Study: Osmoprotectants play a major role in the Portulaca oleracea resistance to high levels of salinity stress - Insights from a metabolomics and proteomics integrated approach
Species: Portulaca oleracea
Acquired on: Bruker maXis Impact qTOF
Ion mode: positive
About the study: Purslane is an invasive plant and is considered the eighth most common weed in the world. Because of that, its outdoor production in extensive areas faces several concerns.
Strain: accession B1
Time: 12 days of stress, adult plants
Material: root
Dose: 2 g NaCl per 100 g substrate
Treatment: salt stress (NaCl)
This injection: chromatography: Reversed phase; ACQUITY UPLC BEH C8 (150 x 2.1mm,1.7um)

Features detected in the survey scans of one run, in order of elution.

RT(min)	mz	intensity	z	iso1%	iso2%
7.86	867.6	1.0e3	-	-	-
7.86	836.6	9.4e2	-	-	-
7.87	896.6	1.1e3	-	-	-
7.87	316.9	8.7e2	-	-	-
7.87	897.1	8.6e2	-	-	-
7.87	751.5	8.4e2	-	-	-
7.88	329.2	1.9e3	-	-	-
7.88	430.9	1.6e3	-	-	-
7.88	573.5	9.2e2	-	-	-
7.88	875.0	1.3e3	-	-	-
7.88	367.1	9.6e2	-	-	-
7.89	323.1	2.7e3	-	-	-
7.89	310.9	1.9e3	-	-	-
7.89	1042.2	8.5e2	-	-	-
7.90	327.2	1.9e3	-	-	-
7.91	838.6	1.0e3	-	-	-
7.91	433.3	9.3e2	-	-	-
7.92	875.3	1.0e3	-	-	-
7.92	781.1	9.6e2	-	-	-
7.92	780.6	9.5e2	-	-	-
7.93	293.2	1.2e3	-	-	-
7.93	681.5	1.2e3	-	-	-
7.93	307.2	2.4e3	-	-	-
7.93	362.9	1.7e3	-	-	-
7.93	816.6	1.0e3	-	-	-
7.93	868.1	8.8e2	-	-	-
7.94	327.2	1.4e3	-	-	-
7.94	923.0	1.1e3	-	-	-
7.94	353.3	9.2e2	-	-	-
7.95	482.4	1.1e3	-	-	-
7.95	430.9	1.1e3	-	-	-
7.95	797.6	8.5e2	-	-	-
7.97	307.2	2.0e3	-	-	-
7.97	624.6	9.1e2	-	-	-
7.97	661.8	8.6e2	-	-	-
7.97	875.0	8.6e2	-	-	-
7.97	816.9	8.4e2	-	-	-
7.98	378.9	1.4e3	-	-	-
7.98	762.6	1.3e3	-	-	-
7.98	359.3	1.0e3	-	-	-
7.98	315.2	9.8e2	-	-	-
7.98	925.7	9.4e2	-	-	-
7.99	388.2	1.3e3	-	-	-
7.99	1012.7	8.5e2	-	-	-
8.00	329.2	2.3e3	-	-	-
8.00	984.2	1.0e3	-	-	-
8.01	323.1	2.5e3	-	-	-
8.01	509.8	9.5e2	-	-	-
8.03	431.2	1.1e3	-	-	-
8.03	339.3	9.1e2	-	-	-
8.04	778.2	1.0e3	-	-	-
8.04	406.3	8.4e2	-	-	-
8.05	307.2	2.3e3	-	-	-
8.05	301.1	1.9e3	-	-	-
8.05	377.3	8.2e2	-	-	-
8.07	836.3	9.3e2	-	-	-
8.08	397.3	8.6e2	-	-	-
8.09	433.3	8.3e2	-	-	-
8.10	751.5	9.0e2	-	-	-
8.12	327.2	1.6e3	-	-	-
8.12	875.3	1.0e3	-	-	-
8.13	461.4	1.2e3	-	-	-
8.13	913.7	8.5e2	-	-	-
8.14	897.1	1.0e3	-	-	-
8.15	371.3	2.5e3	-	-	-
8.15	489.8	2.2e3	-	-	-
8.15	597.4	1.2e3	-	-	-
8.16	495.8	1.1e3	-	-	-
8.16	531.9	1.1e3	-	-	-
8.16	336.9	1.0e3	-	-	-
8.16	1223.0	9.3e2	-	-	-
8.16	499.9	9.0e2	-	-	-
8.16	758.2	8.5e2	-	-	-
8.17	453.8	1.8e3	-	-	-
8.17	339.3	1.5e3	-	-	-
8.17	513.8	1.3e3	-	-	-
8.17	575.5	1.3e3	-	-	-
8.17	351.0	1.3e3	-	-	-
8.17	362.9	1.2e3	-	-	-
8.17	523.9	1.1e3	-	-	-
8.17	488.8	8.6e2	-	-	-
8.18	611.4	1.8e3	-	-	-
8.18	1522.0	1.2e3	-	-	-
8.18	797.6	1.1e3	-	-	-
8.18	552.4	9.2e2	-	-	-
8.18	379.0	1.7e3	-	-	-
8.18	337.0	1.4e3	-	-	-
8.18	293.2	1.2e3	-	-	-
8.18	354.3	1.0e3	-	-	-
8.18	438.4	9.4e2	-	-	-
8.18	469.8	9.2e2	-	-	-
8.18	875.0	8.9e2	-	-	-
8.18	835.9	8.7e2	-	-	-
8.19	781.1	8.6e2	-	-	-
8.19	430.9	8.3e2	-	-	-
8.20	301.1	1.4e3	-	-	-
8.20	751.6	8.7e2	-	-	-
8.20	471.9	8.3e2	-	-	-
8.21	327.2	1.7e3	-	-	-
8.21	712.7	9.8e2	-	-	-
8.21	1012.7	9.0e2	-	-	-
8.22	720.2	1.3e3	-	-	-
8.22	482.4	9.8e2	-	-	-
8.22	431.2	9.1e2	-	-	-
8.23	308.2	8.3e2	-	-	-
8.23	609.4	1.3e3	-	-	-
8.24	307.2	2.4e3	-	-	-
8.24	612.4	1.1e3	-	-	-
8.25	581.5	2.2e3	1	50	-
8.25	344.2	1.2e3	-	-	-
8.25	867.6	9.3e2	-	-	-
8.25	954.7	9.2e2	1	87	-
8.27	301.1	1.5e3	-	-	-
8.27	623.5	9.2e2	-	-	-
8.28	856.0	1.0e3	-	-	-
8.28	781.1	8.8e2	-	-	-
8.28	327.2	1.8e3	-	-	-
8.28	867.6	9.3e2	-	-	-
8.29	551.4	2.4e3	-	-	-
8.29	549.4	9.9e2	-	-	-
8.29	598.4	8.7e2	-	-	-
8.30	353.3	8.6e2	-	-	-
8.31	797.9	8.4e2	-	-	-
8.32	955.2	9.3e2	-	-	-
8.33	297.9	1.5e3	-	-	-
8.33	567.4	1.5e3	-	-	-
8.33	301.1	1.4e3	-	-	-
8.33	734.7	1.3e3	-	-	-
8.33	552.4	1.0e3	-	-	-
8.34	762.6	1.2e3	-	-	-
8.34	430.9	9.0e2	-	-	-
8.34	388.2	8.9e2	-	-	-
8.35	327.2	1.6e3	-	-	-
8.36	838.6	1.0e3	-	-	-
8.36	933.3	9.2e2	-	-	-
8.37	817.3	1.1e3	-	-	-
8.37	913.7	8.4e2	-	-	-
8.38	327.1	1.8e3	-	-	-
8.38	431.2	8.9e2	-	-	-
8.38	839.1	8.4e2	-	-	-
8.38	301.1	1.6e3	-	-	-
8.39	367.1	9.2e2	-	-	-
8.41	762.6	1.2e3	-	-	-
8.41	780.6	9.9e2	-	-	-
8.41	388.2	9.7e2	-	-	-
8.42	307.2	2.0e3	-	-	-
8.43	549.4	9.1e2	-	-	-
8.45	778.2	1.2e3	-	-	-
8.45	359.3	9.7e2	-	-	-
8.45	778.6	8.9e2	-	-	-
8.45	642.8	8.6e2	-	-	-
8.46	301.1	1.5e3	-	-	-
8.47	526.4	8.6e2	-	-	-
8.49	327.2	1.8e3	-	-	-
8.49	315.2	8.9e2	-	-	-
8.49	1042.2	8.6e2	-	-	-
8.50	836.6	8.3e2	-	-	-
8.51	307.2	2.7e3	-	-	-
8.51	751.5	9.1e2	-	-	-
8.51	290.2	8.4e2	-	-	-
8.51	971.7	8.3e2	-	-	-
8.52	758.9	1.0e3	-	-	-
8.53	362.9	1.2e3	-	-	-
8.53	1071.3	9.0e2	-	-	-
8.53	324.1	1.3e3	-	-	-
8.54	838.6	8.6e2	-	-	-
8.55	301.1	1.3e3	-	-	-
8.56	323.1	2.5e3	-	-	-
8.56	925.7	1.1e3	-	-	-
8.56	353.3	8.4e2	-	-	-
8.57	781.0	1.0e3	-	-	-
8.58	739.5	1.2e3	-	-	-
8.58	836.3	1.1e3	-	-	-
8.58	758.2	9.8e2	-	-	-
8.58	367.1	9.4e2	-	-	-
8.58	797.9	9.2e2	-	-	-
8.58	430.9	8.6e2	-	-	-
8.58	307.2	2.5e3	-	-	-
8.59	293.2	1.5e3	-	-	-
8.59	453.8	1.0e3	-	-	-
8.60	559.5	9.8e2	-	-	-
8.61	719.9	1.2e3	-	-	-
8.61	354.3	1.1e3	-	-	-
8.61	430.9	8.8e2	-	-	-
8.62	301.1	1.4e3	-	-	-
8.62	339.3	1.2e3	-	-	-
8.62	955.2	9.8e2	-	-	-
8.63	372.3	1.4e3	-	-	-
8.63	855.3	8.2e2	-	-	-
8.63	362.9	1.6e3	-	-	-
8.63	816.9	8.7e2	-	-	-
8.64	778.2	1.3e3	-	-	-
8.65	681.5	1.1e3	-	-	-
8.65	359.3	1.1e3	-	-	-
8.66	285.0	2.2e3	-	-	-
8.67	836.3	1.0e3	-	-	-
8.68	362.9	1.5e3	-	-	-
8.68	453.8	1.0e3	-	-	-
8.68	810.1	8.2e2	-	-	-
8.68	430.9	1.4e3	-	-	-
